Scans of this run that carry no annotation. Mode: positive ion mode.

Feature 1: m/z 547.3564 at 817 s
mz,intensity
184.1194,46
328.9683,41
403.3252,60
405.4350,87
415.2583,64
474.1023,102
487.3100,999
491.2851,223
506.0742,82
519.4323,116
529.2709,491
530.3998,357
532.2612,50
533.3069,80

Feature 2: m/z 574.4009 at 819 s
mz,intensity
235.2409,51
238.1169,45
325.2007,47
389.3934,42
431.3701,71
485.2664,53
487.3495,999
488.9798,58
516.1639,75
518.2607,87
530.5524,144
547.1626,126
556.3929,116
557.3129,103

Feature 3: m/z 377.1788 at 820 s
mz,intensity
263.0472,57
264.0502,253
265.0525,325
320.1125,337
321.1155,999
377.1781,743

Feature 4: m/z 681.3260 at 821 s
mz,intensity
195.0575,999
399.3816,65
410.4808,84
478.2261,107
495.7256,84
509.3733,46
531.4996,128
553.5651,71
579.3889,56
613.8181,73
626.5062,53
635.4073,43
664.7136,86

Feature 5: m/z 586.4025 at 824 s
mz,intensity
431.3611,51
487.3735,293
525.2741,238
526.2494,999
527.3032,80
530.3228,111
531.2592,42
545.1473,60
550.3322,64
568.4862,114
569.4464,290
570.3911,41

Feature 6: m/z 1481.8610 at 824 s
mz,intensity
394.4030,58
531.4178,142
939.6147,74
970.5392,73
979.3810,59
995.5559,999
996.5138,154
1033.5325,902
1051.4337,107
1176.9766,58
1239.7689,97
1255.3561,94
1315.6562,65
1337.8944,69
1403.7311,160
1410.2761,152
1426.0120,107
1429.5858,88

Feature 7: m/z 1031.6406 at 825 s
mz,intensity
527.2758,169
529.3057,174
531.2020,267
544.1583,131
545.3042,647
661.1875,148
918.4796,146
926.5809,131
947.2904,192
974.7319,402
975.4955,999
976.5791,488
982.8108,145
986.7272,179
989.1598,157
997.1709,208
1013.8331,181
1014.7219,144

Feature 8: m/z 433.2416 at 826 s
mz,intensity
320.8363,122
322.9141,71
376.1766,301
377.1621,999

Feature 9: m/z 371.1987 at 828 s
mz,intensity
83.0794,52
158.9272,363
164.9914,84
210.9576,78
214.9881,999
315.0735,41

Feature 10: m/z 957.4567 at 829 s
mz,intensity
471.2328,486
500.5989,42
509.3675,999
587.3266,97
635.2866,48
809.2975,82
845.6461,45
870.3551,58
885.7085,42
901.4048,99
913.4197,88
914.6207,70
919.2858,77
922.2281,55
925.3075,69
929.3845,81
939.8290,242
940.5922,72

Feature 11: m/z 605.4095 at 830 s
mz,intensity
265.1735,102
267.2531,61
321.2081,47
545.2858,64
546.3663,151
547.4382,999
569.1663,78
570.4005,43
587.3008,69
605.4147,936

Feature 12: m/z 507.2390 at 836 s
mz,intensity
320.0751,126
340.2095,82
346.1985,131
402.3175,179
415.2814,333
432.9932,95
445.0585,147
446.3660,114
448.4427,227
449.2497,89
450.1865,331
453.4587,417
464.2527,85
465.4173,110
490.3008,999
491.3314,683
493.9799,123
499.5901,437

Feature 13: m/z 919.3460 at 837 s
mz,intensity
471.1374,999
525.3359,44
548.2407,49
549.4235,163
831.7046,237
832.7590,149
834.5703,60
859.3164,57
869.7322,41
874.9432,69
887.5660,48
901.4131,253

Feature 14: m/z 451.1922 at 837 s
mz,intensity
97.0050,108
117.0102,999
118.0135,302
119.0141,145
147.0206,275
148.0240,113
149.0252,85
149.0355,80
159.0206,54
165.0310,125
166.0343,61
167.0357,44
243.0182,82
244.0215,51
245.0226,88

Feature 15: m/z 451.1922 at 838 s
mz,intensity
146.9273,86
148.9901,40
242.9700,935
243.9742,759
244.9902,999
395.1951,75
417.0802,41
418.1936,49
419.1667,609
433.1994,96

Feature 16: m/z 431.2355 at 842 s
mz,intensity
98.9843,999
208.9531,400
210.9500,197
319.1092,84
320.9191,80
375.1721,261

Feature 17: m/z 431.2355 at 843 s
mz,intensity
208.9151,79
210.8447,47
318.8833,458
320.8855,812
321.9178,46
375.1706,999
413.1250,68

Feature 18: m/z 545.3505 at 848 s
mz,intensity
184.0453,999
185.1204,178
485.3601,217
486.3743,48
503.3570,48
526.4679,322
527.3956,916
528.3868,107

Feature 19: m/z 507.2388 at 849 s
mz,intensity
414.7666,176
447.1305,59
449.2152,65
471.1571,49
472.1777,40
489.2350,258
490.2548,999
498.8914,121

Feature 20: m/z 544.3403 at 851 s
mz,intensity
184.0301,969
485.2254,144
526.3539,999
527.3978,74

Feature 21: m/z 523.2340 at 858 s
mz,intensity
108.0446,114
184.0731,999
185.0767,216

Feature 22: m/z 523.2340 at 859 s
mz,intensity
183.9384,852
185.0893,299
251.2019,60
425.1620,52
463.2326,95
465.0865,257
467.2018,137
479.3261,82
481.2793,70
504.4496,58
505.2928,999
506.1395,102

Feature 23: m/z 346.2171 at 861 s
mz,intensity
207.0801,999
233.2233,105
311.1459,845
328.1897,78

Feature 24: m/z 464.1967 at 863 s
mz,intensity
171.1405,77
270.2437,156
298.2264,164
370.7939,86
378.8516,67
387.1140,511
404.3956,115
406.3550,104
407.1452,190
408.1538,611
409.1981,173
420.1233,73
422.4771,71
433.1744,659
445.4227,153
446.3647,439
447.2021,999
455.5035,464

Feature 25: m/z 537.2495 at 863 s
mz,intensity
149.0449,999
150.0439,192
167.0553,196
221.0857,149
281.0515,650
282.0515,659
299.0618,633
300.0625,676
327.9673,105
342.0222,74
344.9755,252
345.9755,383
359.0297,75
360.0286,113
411.1663,62
415.0391,74
416.0378,196
419.8563,180

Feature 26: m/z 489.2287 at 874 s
mz,intensity
377.2592,40
401.1047,62
431.2127,51
432.3470,266
433.2827,999
443.2120,99
454.0639,58
471.3252,185
472.2847,47
480.9023,126

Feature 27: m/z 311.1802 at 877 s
mz,intensity
117.0896,66
167.1116,53
181.1005,237
205.0335,68
207.0234,999
219.1288,57
233.0435,358
293.1845,138

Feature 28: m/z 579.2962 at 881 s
mz,intensity
117.0101,135
122.0713,61
331.1301,319
369.1794,45
377.0906,184
387.1925,712
409.1172,186
433.1535,999
465.1795,912
515.3419,62
523.1561,65

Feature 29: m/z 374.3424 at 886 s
mz,intensity
211.2579,51
239.3025,85
240.2435,188
255.1549,999
292.1234,44
319.1052,871
356.2429,122
357.1632,87

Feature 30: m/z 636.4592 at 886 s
mz,intensity
90.0632,185
121.0648,337
122.0681,117
133.0859,999
134.0893,355
147.0803,140
148.0837,59
165.0907,228
166.0942,144
177.1122,140
178.1147,66
247.2058,274
248.2090,355
249.2116,141
291.2316,354
292.2350,374
293.2376,243
580.2260,88

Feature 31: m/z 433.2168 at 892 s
mz,intensity
105.0197,64
208.9101,65
210.9770,86
271.2412,43
273.1818,56
309.1885,56
318.9576,100
320.8798,999
321.8521,40
322.8870,675
337.1686,228
376.1903,52
377.0689,331
415.2100,252

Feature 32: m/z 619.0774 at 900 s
mz,intensity
155.0889,111
291.2486,77
335.2975,104
359.3062,77
490.2715,69
491.3233,87
534.0393,141
546.0974,56
558.9010,239
572.2041,64
573.5094,999
574.5372,476
587.3489,73
590.2980,66
598.1503,68
601.0446,911
601.6455,178
610.5225,75

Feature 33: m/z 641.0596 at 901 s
mz,intensity
283.2083,217
447.2437,197
449.1456,359
452.3883,329
556.2661,205
567.0438,324
577.7639,200
580.4928,282
581.3298,575
582.2949,294
583.1952,938
584.6594,611
595.1591,181
596.6811,428
604.8882,174
613.2222,191
622.4217,674
623.3771,999

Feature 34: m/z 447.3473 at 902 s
mz,intensity
141.1139,120
289.0786,184
307.2995,53
335.1075,112
387.1320,66
391.0725,999
429.1775,116
431.0853,86

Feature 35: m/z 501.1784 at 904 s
mz,intensity
403.2502,91
431.2285,59
441.3730,65
443.4317,32
445.1428,735
458.3304,64
463.3026,37
483.2827,170
484.3308,82
501.1718,999

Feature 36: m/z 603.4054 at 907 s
mz,intensity
517.8979,62
545.3169,999
585.2498,119
586.3827,46

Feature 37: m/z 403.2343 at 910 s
mz,intensity
177.1586,41
209.1512,106
269.1084,48
315.2027,42
329.1173,999
343.1750,47
359.3156,52
361.2348,109
385.1225,174

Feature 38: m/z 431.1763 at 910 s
mz,intensity
98.9843,988
117.0699,44
208.9531,357
210.9499,176
320.9190,67
431.1746,999

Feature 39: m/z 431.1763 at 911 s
mz,intensity
208.9664,86
210.9206,47
311.3102,40
318.9172,488
320.8859,999
335.2271,61
375.1289,200
413.1874,78
431.1783,272

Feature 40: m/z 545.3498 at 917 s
mz,intensity
184.1023,254
184.9898,93
297.3121,76
427.4178,104
442.1097,97
459.9811,185
482.4289,88
485.2586,587
486.2374,404
487.0695,166
499.1826,106
500.4734,133
501.8648,126
524.3468,114
526.7549,284
527.3608,999
528.2489,647
536.8288,124

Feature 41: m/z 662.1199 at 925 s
mz,intensity
169.9859,199
197.9993,999
575.0361,46
617.4104,92

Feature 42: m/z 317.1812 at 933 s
mz,intensity
106.0100,49
117.0667,693
118.0137,999
119.0221,336
193.0254,74
194.0810,146
195.0912,193
196.0312,52
197.0428,45
299.1569,380

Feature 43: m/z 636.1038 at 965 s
mz,intensity
423.3309,43
456.4229,46
550.9909,94
564.1865,47
573.8386,63
575.4121,68
579.3608,90
580.3347,233
592.0543,56
593.3116,143
601.0273,837
601.9106,48
613.9030,41
615.6177,42
618.3206,999
619.1296,787
620.0204,48
627.2112,53

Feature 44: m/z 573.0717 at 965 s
mz,intensity
109.0648,999
127.0754,168
133.0854,42
184.0729,960
185.0775,47
517.0458,112
573.0708,444

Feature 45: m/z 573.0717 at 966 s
mz,intensity
183.9513,619
383.1883,131
485.3814,139
488.1625,282
510.3702,98
512.3502,102
513.2665,316
514.2130,131
515.3514,124
517.1627,98
528.3858,99
529.2056,125
544.9421,90
554.5065,330
555.4418,999
556.3896,178
563.8824,83
564.5089,123

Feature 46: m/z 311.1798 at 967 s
mz,intensity
105.0090,166
167.0865,128
181.0790,136
193.1201,58
205.1217,190
207.0303,152
219.0669,120
233.0765,999
293.1904,109

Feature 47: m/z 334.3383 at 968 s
mz,intensity
119.0856,167
120.0889,213
121.0922,60
212.2370,14
213.2405,60
214.2435,39
215.2564,9
334.3377,999

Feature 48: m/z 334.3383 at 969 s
mz,intensity
119.0670,655
120.0786,702
121.1163,166
171.1813,46
212.2260,284
213.1793,999
214.2655,820
215.2571,269
216.2435,312
274.9744,57
288.2771,84
292.3060,65
302.2622,48
306.2420,56
316.2804,889
317.3011,121

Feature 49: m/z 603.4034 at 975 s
mz,intensity
518.3472,317
542.9892,66
545.3411,999
559.1492,64
585.2100,97
586.4553,87
594.4939,68

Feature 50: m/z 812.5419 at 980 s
mz,intensity
207.9747,710
454.3037,66
528.2174,79
605.6794,999
627.6306,446
645.5024,93
714.6609,543
725.6014,861
727.1625,59
767.4612,50
769.1561,63
776.6199,66
794.3901,131
795.3815,138

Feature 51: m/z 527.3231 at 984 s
mz,intensity
191.0805,354
398.1652,472
454.1310,500
484.2069,63
509.4216,154
510.3313,999

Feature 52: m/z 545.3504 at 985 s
mz,intensity
283.1907,156
425.2919,91
441.2523,130
459.3333,86
460.9453,169
474.3462,154
483.1181,139
485.2412,372
487.1185,349
500.1963,88
500.9651,166
501.8087,137
508.8629,99
509.7681,153
519.4156,99
527.2233,999
528.1814,488
539.2482,93

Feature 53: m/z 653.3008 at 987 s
mz,intensity
147.1176,94
247.0597,57
286.7967,68
327.1741,104
337.0247,90
351.1697,59
391.0710,485
393.0852,122
447.1330,124
479.9661,60
499.4042,69
515.3922,305
523.1644,855
525.1805,69
579.2267,999
581.2388,108
634.6904,63
635.2956,247

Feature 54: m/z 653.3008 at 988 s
mz,intensity
171.1248,63
515.4227,86
597.2866,57
608.9745,43
635.2917,999
636.1146,626

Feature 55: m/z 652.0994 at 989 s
mz,intensity
170.9219,133
634.3980,155
635.0702,999

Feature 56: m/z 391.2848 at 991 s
mz,intensity
113.0812,268
148.9662,813
167.0239,142
260.9363,249
279.1146,999
373.2084,50

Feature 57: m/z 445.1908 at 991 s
mz,intensity
215.0646,159
241.1138,283
271.1469,375
279.0565,111
333.0928,174
335.1159,617
353.1425,100
389.0936,999
427.1225,54
429.1133,43

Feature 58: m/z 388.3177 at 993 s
mz,intensity
223.0865,105
255.2706,47
269.2766,519
325.2464,44
328.1284,83
332.1292,137
333.0582,271
343.3413,92
344.3183,63
345.1024,46
346.3475,90
352.3741,51
353.2565,66
370.2445,274
371.2008,999

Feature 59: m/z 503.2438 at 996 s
mz,intensity
281.0796,78
361.3434,41
362.2961,149
367.3174,148
387.1642,42
431.7219,45
443.2535,83
444.3523,42
447.2096,106
459.0674,47
460.0681,42
485.3289,368
486.3167,999

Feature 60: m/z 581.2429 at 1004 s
mz,intensity
520.9610,58
525.1679,999
526.1791,120
534.3536,45
563.4129,81
564.3072,68

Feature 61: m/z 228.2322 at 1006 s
mz,intensity
83.0934,284
88.0972,838
112.0819,210
125.9785,118
130.1304,111
139.0729,228
158.1635,634
168.0358,233
171.1554,173
175.0689,140
183.1079,182
192.1986,999
210.1066,610
211.1576,292

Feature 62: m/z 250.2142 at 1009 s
mz,intensity
95.0492,38
95.1096,13
153.0697,154
164.9210,40
175.0148,18
204.1379,17
223.9769,100
232.0754,43
232.1316,14
233.0357,81
241.9872,322
250.2139,999

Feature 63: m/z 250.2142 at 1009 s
mz,intensity
107.9843,104
109.1505,49
132.9136,86
136.1590,54
165.0832,61
169.0827,53
173.0882,143
176.1577,114
190.0972,119
191.0358,89
192.0100,147
193.0345,87
204.2524,118
205.8625,198
222.0968,142
232.0965,999
233.1218,261

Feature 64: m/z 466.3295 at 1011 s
mz,intensity
104.1004,606
181.0190,490
184.0516,184
238.9107,139
240.0978,654
380.9829,207
388.2096,440
406.1375,392
407.2517,193
408.1744,132
409.0872,135
421.0784,193
422.2307,245
430.9145,110
434.2037,747
448.1885,999
449.2264,515
457.8943,118

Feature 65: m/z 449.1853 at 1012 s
mz,intensity
146.9791,63
242.9146,999
393.0713,46
417.1703,230
431.2371,83

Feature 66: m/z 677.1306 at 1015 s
mz,intensity
106.8864,133
108.9905,124
153.1204,98
184.0732,441
185.9549,96
193.8617,96
203.9622,113
260.8510,120
341.9388,102
403.7524,116
412.0558,113
412.3261,119
497.3613,110
515.3191,999
585.7857,100
603.9137,110

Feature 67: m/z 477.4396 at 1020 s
mz,intensity
250.2027,182
341.3121,421
357.2372,72
391.9944,111
393.0059,84
415.4070,108
417.0957,167
418.1251,72
419.1093,79
420.3254,90
421.0864,999
433.3599,87
434.2877,105
435.2624,209
441.4150,82
459.3057,588
460.3544,266
468.8711,197

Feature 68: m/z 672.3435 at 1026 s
mz,intensity
184.1801,54
569.4044,57
585.8222,56
587.1744,76
612.2158,47
613.1929,48
616.2416,50
617.2859,90
627.7075,83
628.9257,94
630.3867,46
636.3054,91
654.2861,121
655.3702,999

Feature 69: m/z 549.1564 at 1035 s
mz,intensity
116.9283,153
429.1402,155
443.3324,332
444.3579,175
461.3508,339
462.3270,271
464.1761,233
489.1298,219
491.1777,212
493.2522,335
504.9875,201
513.2682,204
519.3425,177
530.3672,599
531.3661,999
532.2045,891
540.3844,544
541.0050,287

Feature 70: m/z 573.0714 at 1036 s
mz,intensity
96.8978,42
109.0650,999
127.0754,256
133.0847,77
167.8056,51
184.0729,717
185.0775,85
255.3022,46
258.7964,44
299.9768,42
355.3366,58
425.8752,46
429.2457,67
517.0444,434
573.0689,476

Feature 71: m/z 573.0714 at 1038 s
mz,intensity
184.0994,434
261.0432,120
410.8507,196
441.2627,104
467.3755,99
488.2065,119
497.3338,116
511.1935,139
512.3874,96
513.2624,405
514.2924,121
515.2869,131
517.0674,260
529.0092,149
554.3897,413
555.3647,999
556.4638,304
563.4359,105

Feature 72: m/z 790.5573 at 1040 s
mz,intensity
397.3188,48
503.4159,77
518.5001,44
591.3835,999
605.6536,554
746.3719,62
773.5402,853

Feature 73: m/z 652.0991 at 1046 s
mz,intensity
115.0754,457
143.0702,999
171.0650,189
184.0745,48
547.0546,72

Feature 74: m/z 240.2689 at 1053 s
mz,intensity
105.0716,66
115.0957,49
179.9393,56
181.1026,644
193.1447,41
195.1954,73
198.9412,149
204.1208,116
222.2436,999
223.2395,390
225.0630,77
230.7599,63

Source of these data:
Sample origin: Homo sapiens
Acquired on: LTQ Orbitrap Velos
Study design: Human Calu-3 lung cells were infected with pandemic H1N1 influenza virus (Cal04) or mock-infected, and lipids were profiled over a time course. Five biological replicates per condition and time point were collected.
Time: 12 h
Method: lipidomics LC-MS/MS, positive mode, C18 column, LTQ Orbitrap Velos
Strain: Calu-3
Treatment: pandemic H1N1 influenza virus (Cal04)
Material: cultured lung cells, lipid extract
Extract: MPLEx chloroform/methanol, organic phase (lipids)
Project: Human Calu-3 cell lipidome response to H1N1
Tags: omics, lipidomics, H7N9
